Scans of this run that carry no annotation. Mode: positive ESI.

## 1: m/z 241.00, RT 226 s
| m/z | rel. int. |
|---|---|
| 89.0605 | 5 |
| 95.0611 | 3 |
| 103.0760 | 3 |
| 139.9159 | 4 |
| 171.1124 | 3 |
| 209.0601 | 5 |
| 213.9934 | 100 |
| 223.9778 | 46 |
| 232.0041 | 69 |

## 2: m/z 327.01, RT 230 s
| m/z | rel. int. |
|---|---|
| 98.9850 | 100 |
| 174.9929 | 55 |
| 251.0008 | 21 |

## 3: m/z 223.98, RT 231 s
| m/z | rel. int. |
|---|---|
| 59.0504 | 7 |
| 149.0241 | 100 |
| 150.0271 | 10 |
| 177.0558 | 47 |
| 193.0694 | 7 |

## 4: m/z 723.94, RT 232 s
| m/z | rel. int. |
|---|---|
| 446.9469 | 4 |
| 464.9597 | 62 |
| 465.9540 | 4 |
| 473.9590 | 100 |
| 696.9336 | 25 |
| 699.2057 | 3 |

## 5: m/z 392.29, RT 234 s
| m/z | rel. int. |
|---|---|
| 57.0710 | 12 |
| 71.0866 | 23 |
| 113.1330 | 3 |
| 141.1139 | 5 |
| 142.1183 | 4 |
| 149.0239 | 100 |
| 150.0272 | 17 |
| 167.0345 | 28 |
| 168.0378 | 5 |
| 279.1598 | 4 |

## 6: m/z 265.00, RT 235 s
| m/z | rel. int. |
|---|---|
| 223.9776 | 46 |
| 241.9883 | 100 |
| 256.0040 | 32 |

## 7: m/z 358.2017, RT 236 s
| m/z | rel. int. |
|---|---|
| 135.0814 | 4 |
| 161.0965 | 11 |
| 191.1073 | 100 |
| 192.1103 | 6 |
| 358.2022 | 39 |

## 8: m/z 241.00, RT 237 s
| m/z | rel. int. |
|---|---|
| 52.9549 | 3 |
| 103.0761 | 4 |
| 107.0867 | 4 |
| 171.1133 | 4 |
| 195.1240 | 3 |
| 209.0602 | 6 |
| 213.9933 | 100 |
| 223.9774 | 54 |
| 232.0040 | 74 |

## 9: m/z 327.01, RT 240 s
| m/z | rel. int. |
|---|---|
| 98.9850 | 100 |
| 174.9929 | 56 |
| 251.0009 | 21 |

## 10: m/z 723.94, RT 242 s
| m/z | rel. int. |
|---|---|
| 446.9483 | 5 |
| 464.9585 | 54 |
| 465.9528 | 12 |
| 473.9590 | 100 |
| 696.9296 | 29 |

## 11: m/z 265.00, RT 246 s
| m/z | rel. int. |
|---|---|
| 223.9775 | 47 |
| 241.9881 | 100 |
| 256.0038 | 33 |

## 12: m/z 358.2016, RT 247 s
| m/z | rel. int. |
|---|---|
| 161.0966 | 12 |
| 191.1074 | 100 |
| 192.1107 | 5 |
| 358.2025 | 39 |

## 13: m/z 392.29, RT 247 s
| m/z | rel. int. |
|---|---|
| 57.0710 | 11 |
| 71.0866 | 21 |
| 141.1144 | 6 |
| 142.1182 | 6 |
| 149.0240 | 100 |
| 150.0273 | 18 |
| 167.0346 | 29 |
| 168.0378 | 6 |
| 279.1609 | 4 |

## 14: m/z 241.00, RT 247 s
| m/z | rel. int. |
|---|---|
| 139.0768 | 3 |
| 139.9150 | 8 |
| 144.9233 | 4 |
| 174.8567 | 4 |
| 180.1486 | 4 |
| 198.8727 | 4 |
| 209.0602 | 16 |
| 213.9935 | 100 |
| 217.9938 | 7 |
| 223.9772 | 59 |
| 232.0042 | 71 |

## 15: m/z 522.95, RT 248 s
| m/z | rel. int. |
|---|---|
| 136.0624 | 26 |
| 137.0666 | 14 |
| 272.9706 | 100 |
| 495.9412 | 8 |

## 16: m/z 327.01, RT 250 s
| m/z | rel. int. |
|---|---|
| 98.9850 | 100 |
| 174.9928 | 52 |
| 251.0009 | 17 |
| 327.0095 | 3 |

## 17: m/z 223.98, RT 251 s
| m/z | rel. int. |
|---|---|
| 59.0502 | 9 |
| 66.0725 | 5 |
| 73.0294 | 8 |
| 85.9198 | 7 |
| 86.1077 | 7 |
| 149.0241 | 100 |
| 150.0269 | 8 |
| 169.9554 | 7 |
| 177.0552 | 52 |
| 223.9777 | 13 |

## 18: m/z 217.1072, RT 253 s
| m/z | rel. int. |
|---|---|
| 89.0608 | 5 |
| 101.0607 | 3 |
| 111.0448 | 16 |
| 129.0555 | 7 |
| 130.0326 | 2 |
| 139.0165 | 2 |
| 155.0710 | 25 |
| 173.0816 | 38 |
| 199.0970 | 6 |
| 201.1116 | 2 |
| 217.1067 | 100 |

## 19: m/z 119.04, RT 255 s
| m/z | rel. int. |
|---|---|
| 58.0663 | 100 |
| 59.0741 | 93 |
| 91.0556 | 8 |
| 92.0251 | 33 |

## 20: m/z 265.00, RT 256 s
| m/z | rel. int. |
|---|---|
| 223.9777 | 43 |
| 237.9935 | 3 |
| 241.9882 | 100 |
| 256.0039 | 35 |

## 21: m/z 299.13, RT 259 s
| m/z | rel. int. |
|---|---|
| 130.9393 | 28 |
| 153.0141 | 9 |
| 187.0018 | 100 |
| 243.0643 | 18 |
| 283.1757 | 8 |

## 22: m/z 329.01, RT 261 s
| m/z | rel. int. |
|---|---|
| 98.9851 | 100 |
| 136.0625 | 3 |
| 174.9930 | 31 |
| 176.9899 | 17 |
| 251.0012 | 7 |
| 252.9980 | 14 |

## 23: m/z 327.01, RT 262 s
| m/z | rel. int. |
|---|---|
| 98.9850 | 100 |
| 174.9928 | 54 |
| 251.0008 | 19 |

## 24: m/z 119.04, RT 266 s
| m/z | rel. int. |
|---|---|
| 58.0663 | 100 |
| 59.0740 | 96 |
| 88.0223 | 10 |
| 92.0248 | 12 |

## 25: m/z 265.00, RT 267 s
| m/z | rel. int. |
|---|---|
| 223.9776 | 46 |
| 241.9883 | 100 |
| 256.0041 | 31 |

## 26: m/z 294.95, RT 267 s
| m/z | rel. int. |
|---|---|
| 55.0554 | 2 |
| 59.0503 | 7 |
| 88.0772 | 4 |
| 90.0367 | 3 |
| 96.8838 | 3 |
| 115.0880 | 3 |
| 123.8683 | 3 |
| 149.0247 | 4 |
| 157.0504 | 15 |
| 184.0200 | 21 |
| 203.0925 | 7 |
| 240.0827 | 6 |
| 294.9527 | 100 |

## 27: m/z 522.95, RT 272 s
| m/z | rel. int. |
|---|---|
| 136.0622 | 100 |
| 137.0666 | 51 |
| 272.9705 | 30 |
| 386.0437 | 10 |
| 387.0452 | 14 |
| 495.9409 | 3 |

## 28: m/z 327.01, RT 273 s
| m/z | rel. int. |
|---|---|
| 98.9849 | 100 |
| 174.9927 | 50 |
| 251.0008 | 23 |

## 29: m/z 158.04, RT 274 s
| m/z | rel. int. |
|---|---|
| 60.9896 | 12 |
| 65.0873 | 13 |
| 72.0455 | 24 |
| 102.0920 | 100 |
| 134.9976 | 20 |
| 137.1770 | 17 |
| 149.8177 | 20 |

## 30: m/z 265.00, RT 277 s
| m/z | rel. int. |
|---|---|
| 223.9775 | 45 |
| 241.9881 | 100 |
| 256.0038 | 32 |

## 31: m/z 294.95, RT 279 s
| m/z | rel. int. |
|---|---|
| 54.9889 | 2 |
| 59.0503 | 3 |
| 157.0500 | 22 |
| 184.0198 | 21 |
| 203.0916 | 13 |
| 223.0312 | 3 |
| 225.0425 | 4 |
| 240.0826 | 16 |
| 264.8203 | 3 |
| 267.9467 | 3 |
| 294.9524 | 100 |

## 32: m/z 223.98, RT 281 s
| m/z | rel. int. |
|---|---|
| 59.0503 | 7 |
| 91.8746 | 6 |
| 113.8531 | 6 |
| 149.0240 | 100 |
| 150.0271 | 7 |
| 177.0550 | 40 |

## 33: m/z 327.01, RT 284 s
| m/z | rel. int. |
|---|---|
| 98.9850 | 100 |
| 174.9928 | 57 |
| 251.0010 | 25 |
| 327.0086 | 4 |

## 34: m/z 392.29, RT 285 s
| m/z | rel. int. |
|---|---|
| 57.0710 | 10 |
| 71.0865 | 26 |
| 113.1330 | 3 |
| 141.1137 | 3 |
| 149.0238 | 100 |
| 150.0272 | 22 |
| 167.0344 | 32 |
| 168.0377 | 6 |
| 279.1609 | 4 |

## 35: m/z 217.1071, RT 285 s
| m/z | rel. int. |
|---|---|
| 83.0863 | 1 |
| 89.0606 | 8 |
| 101.0606 | 3 |
| 111.0446 | 18 |
| 114.9720 | 1 |
| 129.0551 | 8 |
| 130.0329 | 3 |
| 147.0656 | 2 |
| 155.0706 | 28 |
| 173.0815 | 41 |
| 199.0967 | 7 |
| 217.1067 | 100 |

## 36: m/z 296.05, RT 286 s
| m/z | rel. int. |
|---|---|
| 59.0503 | 4 |
| 73.8942 | 3 |
| 75.8892 | 4 |
| 88.0767 | 19 |
| 184.0201 | 100 |
| 184.0820 | 4 |
| 221.0456 | 4 |
| 240.0822 | 57 |
| 247.0528 | 4 |
| 250.9872 | 9 |
| 267.7115 | 4 |
| 269.0366 | 6 |

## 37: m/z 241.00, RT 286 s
| m/z | rel. int. |
|---|---|
| 63.0575 | 6 |
| 103.0758 | 8 |
| 209.0610 | 16 |
| 213.9936 | 100 |
| 217.9925 | 16 |
| 223.9774 | 54 |
| 232.0037 | 59 |

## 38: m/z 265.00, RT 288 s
| m/z | rel. int. |
|---|---|
| 223.9775 | 45 |
| 241.9882 | 100 |
| 256.0038 | 34 |

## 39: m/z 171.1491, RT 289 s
| m/z | rel. int. |
|---|---|
| 72.0454 | 21 |
| 83.0866 | 5 |
| 89.0718 | 49 |
| 171.1498 | 100 |

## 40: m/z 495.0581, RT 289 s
| m/z | rel. int. |
|---|---|
| 113.0353 | 93 |
| 133.0497 | 3 |
| 223.9776 | 8 |
| 241.9877 | 7 |
| 245.0777 | 21 |
| 250.9886 | 100 |

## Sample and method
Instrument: Q Exactive
Preparation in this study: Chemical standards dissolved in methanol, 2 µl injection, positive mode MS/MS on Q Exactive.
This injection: run type: standard; material: chemical standards of root exudate compounds; method: positive mode MS/MS, Q Exactive, 2 µl injection; extract: methanol
Project: Library of exudate compounds
MassIVE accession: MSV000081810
